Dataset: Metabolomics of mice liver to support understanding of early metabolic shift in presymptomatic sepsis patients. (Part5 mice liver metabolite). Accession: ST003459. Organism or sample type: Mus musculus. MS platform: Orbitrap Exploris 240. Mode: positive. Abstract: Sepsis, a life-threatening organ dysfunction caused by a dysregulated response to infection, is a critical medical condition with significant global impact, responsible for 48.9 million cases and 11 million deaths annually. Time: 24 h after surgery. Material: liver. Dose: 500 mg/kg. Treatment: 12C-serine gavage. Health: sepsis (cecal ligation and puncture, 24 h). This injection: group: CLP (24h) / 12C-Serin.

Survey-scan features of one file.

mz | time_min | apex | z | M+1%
744.453 | 8.29 | 6.2e5 | - | -
788.478 | 8.29 | 5.1e5 | - | -
700.427 | 8.29 | 4.7e5 | - | -
656.401 | 8.29 | 4.5e5 | - | -
290.209 | 8.29 | 2.2e5 | - | -
243.195 | 8.29 | 2.1e5 | - | -
612.374 | 8.31 | 3.4e5 | - | -
325.201 | 8.32 | 5.1e5 | - | -
337.271 | 8.32 | 3.8e5 | - | -
711.441 | 8.32 | 2.6e5 | 2 | 81
667.414 | 8.33 | 8.5e5 | 2 | 80
689.427 | 8.33 | 4.3e5 | 2 | 81
185.154 | 8.33 | 4.0e5 | - | -
167.143 | 8.33 | 3.1e5 | - | -
267.157 | 8.33 | 2.1e5 | - | -
149.132 | 8.33 | 1.9e5 | - | -
315.289 | 8.33 | 1.2e5 | - | -
645.401 | 8.34 | 1.4e6 | 2 | 73
279.195 | 8.34 | 2.7e5 | - | -
173.078 | 8.34 | 1.8e5 | - | -
249.183 | 8.35 | 9.6e5 | - | -
191.179 | 8.35 | 8.9e5 | - | -
209.190 | 8.35 | 8.3e5 | - | -
310.201 | 8.35 | 6.5e5 | - | -
135.117 | 8.35 | 3.3e5 | - | -
153.127 | 8.35 | 2.8e5 | - | -
315.157 | 8.35 | 2.8e5 | - | -
283.175 | 8.35 | 1.5e5 | - | -
97.065 | 8.35 | 1.4e5 | - | -
265.179 | 8.35 | 1.4e5 | - | -
121.101 | 8.35 | 1.3e5 | - | -
294.206 | 8.36 | 1.1e6 | - | -
920.559 | 8.36 | 5.4e5 | - | -
237.185 | 8.36 | 2.5e5 | - | -
964.584 | 8.36 | 2.4e5 | 1 | 71
460.782 | 8.36 | 2.2e5 | - | -
130.086 | 8.36 | 1.3e5 | - | -
425.270 | 8.37 | 1.5e6 | 2 | 46
832.506 | 8.37 | 1.3e6 | 1 | 49
876.533 | 8.37 | 8.7e5 | 1 | 54
403.257 | 8.37 | 6.3e5 | 2 | 48
221.117 | 8.37 | 4.4e5 | - | -
272.259 | 8.37 | 4.0e5 | - | -
307.248 | 8.37 | 2.4e5 | - | -
438.770 | 8.37 | 2.1e5 | - | -
115.038 | 8.37 | 1.9e5 | - | -
231.159 | 8.38 | 1.4e6 | 1 | 14
175.096 | 8.38 | 7.4e5 | - | -
101.023 | 8.38 | 4.4e5 | - | -
119.034 | 8.38 | 4.2e5 | - | -
269.173 | 8.38 | 3.2e5 | - | -
698.264 | 8.38 | 2.7e5 | - | -
382.837 | 8.38 | 2.5e5 | - | -
198.185 | 8.38 | 2.0e5 | - | -
568.348 | 8.39 | 1.3e6 | 1 | 34
524.322 | 8.39 | 9.6e5 | 1 | 26
480.296 | 8.39 | 5.9e5 | - | -
436.269 | 8.39 | 3.5e5 | - | -
367.257 | 8.41 | 4.6e5 | - | -
197.154 | 8.41 | 1.3e5 | - | -
297.204 | 8.43 | 5.8e5 | - | -
226.141 | 8.43 | 1.5e5 | - | -
759.574 | 8.43 | 1.4e5 | - | -
295.226 | 8.43 | 1.3e5 | - | -
256.191 | 8.44 | 4.0e5 | - | -
330.228 | 8.44 | 3.6e5 | - | -
86.060 | 8.44 | 2.2e5 | - | -
296.222 | 8.44 | 2.0e5 | - | -
165.091 | 8.44 | 1.8e5 | - | -
216.196 | 8.44 | 1.5e5 | - | -
298.877 | 8.44 | 1.3e5 | - | -
310.201 | 8.45 | 7.9e5 | - | -
183.102 | 8.45 | 4.4e5 | - | -
368.301 | 8.45 | 4.4e5 | - | -
205.159 | 8.45 | 2.5e5 | - | -
265.180 | 8.45 | 2.4e5 | - | -
135.080 | 8.45 | 1.6e5 | - | -
301.249 | 8.47 | 6.6e5 | - | -
289.194 | 8.47 | 2.5e5 | - | -
90.091 | 8.47 | 1.5e5 | - | -
291.196 | 8.48 | 1.0e6 | 1 | 19
331.188 | 8.48 | 8.2e5 | - | -
165.055 | 8.48 | 3.8e5 | - | -
253.143 | 8.48 | 3.1e5 | - | -
197.081 | 8.48 | 2.8e5 | - | -
307.248 | 8.48 | 2.1e5 | - | -
181.159 | 8.49 | 1.4e5 | - | -
365.278 | 8.50 | 9.5e5 | - | -
240.232 | 8.50 | 4.2e5 | - | -
485.811 | 8.50 | 3.6e5 | - | -
293.175 | 8.50 | 1.5e5 | - | -
280.248 | 8.51 | 7.9e5 | - | -
186.185 | 8.51 | 2.9e5 | - | -
221.117 | 8.53 | 1.2e6 | 1 | 15
238.144 | 8.53 | 6.1e5 | - | -
263.222 | 8.53 | 4.5e5 | - | -
294.206 | 8.53 | 4.0e5 | - | -
315.136 | 8.53 | 3.8e5 | - | -
320.243 | 8.53 | 3.3e5 | - | -
251.047 | 8.53 | 1.8e5 | - | -
367.246 | 8.54 | 1.6e5 | - | -
335.219 | 8.54 | 1.3e5 | - | -
230.211 | 8.55 | 3.4e5 | - | -
313.237 | 8.55 | 1.3e5 | - | -
253.215 | 8.56 | 2.2e5 | - | -
594.396 | 8.56 | 1.5e5 | - | -
235.169 | 8.61 | 1.1e6 | 1 | 16
256.300 | 8.61 | 8.8e5 | 1 | 17
241.216 | 8.61 | 2.0e5 | - | -
213.185 | 8.63 | 1.4e5 | - | -
247.167 | 8.65 | 2.0e5 | - | -
337.246 | 8.66 | 1.5e5 | - | -
207.174 | 8.66 | 1.4e5 | - | -
255.123 | 8.66 | 1.3e5 | - | -
267.157 | 8.67 | 7.5e5 | - | -
189.112 | 8.67 | 6.9e5 | - | -
129.055 | 8.67 | 6.2e5 | - | -
87.044 | 8.67 | 5.3e5 | - | -
101.060 | 8.67 | 3.5e5 | - | -
87.084 | 8.68 | 2.1e5 | - | -
316.321 | 8.68 | 2.0e5 | - | -
74.060 | 8.68 | 2.0e5 | - | -
703.508 | 8.68 | 1.3e5 | - | -
337.235 | 8.69 | 5.2e5 | - | -
683.294 | 8.69 | 1.8e5 | - | -
382.295 | 8.70 | 5.3e5 | - | -
297.242 | 8.70 | 5.0e5 | - | -
332.280 | 8.70 | 5.0e5 | - | -
315.253 | 8.70 | 3.9e5 | - | -
279.232 | 8.70 | 3.8e5 | - | -
278.888 | 8.70 | 1.5e5 | - | -
685.436 | 8.70 | 1.4e5 | - | -
553.408 | 8.70 | 1.3e5 | - | -
371.315 | 8.70 | 1.2e5 | - | -
315.264 | 8.71 | 7.2e5 | 1 | 20
181.159 | 8.71 | 2.0e5 | - | -
163.148 | 8.71 | 1.3e5 | - | -
219.174 | 8.74 | 3.4e5 | - | -
186.185 | 8.74 | 2.0e5 | - | -
288.253 | 8.74 | 1.8e5 | - | -
279.204 | 8.75 | 3.7e5 | - | -
682.290 | 8.77 | 5.7e5 | - | -
212.201 | 8.77 | 5.3e5 | - | -
98.984 | 8.77 | 4.0e5 | - | -
211.109 | 8.77 | 3.1e5 | - | -
177.127 | 8.77 | 3.0e5 | - | -
163.075 | 8.77 | 3.0e5 | - | -
193.122 | 8.77 | 2.1e5 | - | -
332.292 | 8.77 | 1.9e5 | - | -
159.117 | 8.77 | 1.5e5 | - | -
331.284 | 8.79 | 2.7e5 | - | -
304.248 | 8.79 | 2.4e5 | - | -
313.274 | 8.79 | 2.0e5 | - | -
678.338 | 8.79 | 1.8e5 | - | -
186.149 | 8.79 | 1.6e5 | - | -
100.076 | 8.79 | 1.6e5 | - | -
134.959 | 8.79 | 1.3e5 | - | -
239.201 | 8.79 | 1.3e5 | - | -
444.362 | 8.80 | 1.2e6 | 1 | 32
457.358 | 8.80 | 3.4e5 | - | -
118.979 | 8.80 | 1.8e5 | - | -
223.118 | 8.80 | 1.7e5 | - | -
322.952 | 8.80 | 1.6e5 | - | -
467.239 | 8.81 | 1.3e6 | 1 | 28
213.149 | 8.81 | 1.1e6 | - | -
863.586 | 8.81 | 1.1e6 | 1 | 62
93.628 | 8.81 | 7.4e5 | - | -
868.656 | 8.81 | 6.0e5 | - | -
412.335 | 8.81 | 5.5e5 | - | -
581.232 | 8.81 | 4.9e5 | 1 | 36
107.588 | 8.81 | 3.9e5 | - | -
513.244 | 8.81 | 3.8e5 | - | -
394.303 | 8.81 | 2.9e5 | - | -
388.254 | 8.81 | 2.4e5 | - | -
141.091 | 8.81 | 1.7e5 | - | -
131.961 | 8.81 | 1.6e5 | - | -
172.152 | 8.81 | 1.4e5 | - | -
176.972 | 8.81 | 1.4e5 | - | -
299.258 | 8.81 | 1.3e5 | - | -
376.293 | 8.82 | 1.2e6 | - | -
451.276 | 8.82 | 1.1e6 | - | -
879.552 | 8.82 | 1.1e6 | - | -
203.086 | 8.82 | 1.0e6 | - | -
413.321 | 8.82 | 7.2e5 | - | -
316.321 | 8.82 | 5.7e5 | - | -
657.428 | 8.82 | 5.6e5 | 2 | 78
503.290 | 8.82 | 4.6e5 | - | -
613.170 | 8.82 | 4.4e5 | - | -
474.354 | 8.82 | 4.0e5 | - | -
497.273 | 8.82 | 3.3e5 | - | -
426.322 | 8.82 | 2.6e5 | - | -
271.238 | 8.82 | 2.6e5 | - | -
499.264 | 8.82 | 2.3e5 | - | -
169.122 | 8.82 | 2.3e5 | - | -
145.967 | 8.82 | 2.0e5 | - | -
128.071 | 8.82 | 1.8e5 | - | -
681.997 | 8.82 | 1.8e5 | 2 | 66
548.453 | 8.82 | 1.7e5 | - | -
119.959 | 8.82 | 1.6e5 | - | -
432.280 | 8.82 | 1.5e5 | - | -
